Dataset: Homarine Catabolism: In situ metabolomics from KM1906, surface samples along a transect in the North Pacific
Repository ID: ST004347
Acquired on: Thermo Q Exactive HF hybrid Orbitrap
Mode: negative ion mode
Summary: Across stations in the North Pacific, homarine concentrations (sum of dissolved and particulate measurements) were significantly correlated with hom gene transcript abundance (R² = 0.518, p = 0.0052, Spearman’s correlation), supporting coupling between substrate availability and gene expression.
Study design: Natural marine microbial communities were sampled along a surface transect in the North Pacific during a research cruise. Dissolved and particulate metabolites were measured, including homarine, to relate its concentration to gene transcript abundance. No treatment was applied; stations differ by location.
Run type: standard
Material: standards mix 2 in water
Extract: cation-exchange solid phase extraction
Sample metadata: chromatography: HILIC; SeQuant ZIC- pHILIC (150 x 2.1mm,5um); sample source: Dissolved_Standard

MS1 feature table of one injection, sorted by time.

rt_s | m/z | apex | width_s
286 | 61.017 | 6.8e4 | 5
288 | 189.077 | 6.2e4 | 14
289 | 79.956 | 1.2e5 | 13
289 | 417.961 | 1.0e5 | 16
290 | 91.029 | 3.0e5 | 4
290 | 82.040 | 2.2e5 | 6
290 | 132.056 | 2.0e5 | 3
290 | 123.055 | 1.0e5 | 26
290 | 227.073 | 1.0e5 | 13
290 | 107.933 | 7.0e4 | 14
290 | 203.092 | 6.5e4 | 10
291 | 99.008 | 1.0e5 | 29
291 | 297.244 | 7.3e4 | 20
292 | 302.066 | 7.4e4 | 6
294 | 99.925 | 6.3e4 | 12
294 | 88.039 | 5.8e4 | 5
295 | 144.110 | 5.5e4 | 7
296 | 187.061 | 4.1e5 | 37
296 | 157.050 | 5.7e4 | 9
296 | 203.092 | 5.5e4 | 5
296 | 123.951 | 5.5e4 | 4
297 | 61.000 | 2.7e5 | 13
297 | 253.217 | 6.7e4 | 6
297 | 63.961 | 6.2e4 | 14
297 | 214.833 | 5.6e4 | 8
298 | 61.017 | 1.4e5 | 13
299 | 120.056 | 1.2e5 | 10
299 | 80.916 | 6.3e4 | 10
299 | 238.128 | 5.9e4 | 5
300 | 100.970 | 7.7e4 | 6
300 | 123.999 | 6.6e4 | 16
301 | 83.024 | 4.2e5 | 8
301 | 117.055 | 3.9e5 | 49
301 | 146.024 | 1.0e5 | 18
301 | 283.638 | 7.0e4 | 13
302 | 65.013 | 1.3e5 | 8
302 | 159.102 | 8.5e4 | 30
302 | 100.761 | 7.0e4 | 16
303 | 105.935 | 1.5e5 | 39
303 | 205.867 | 6.9e4 | 8
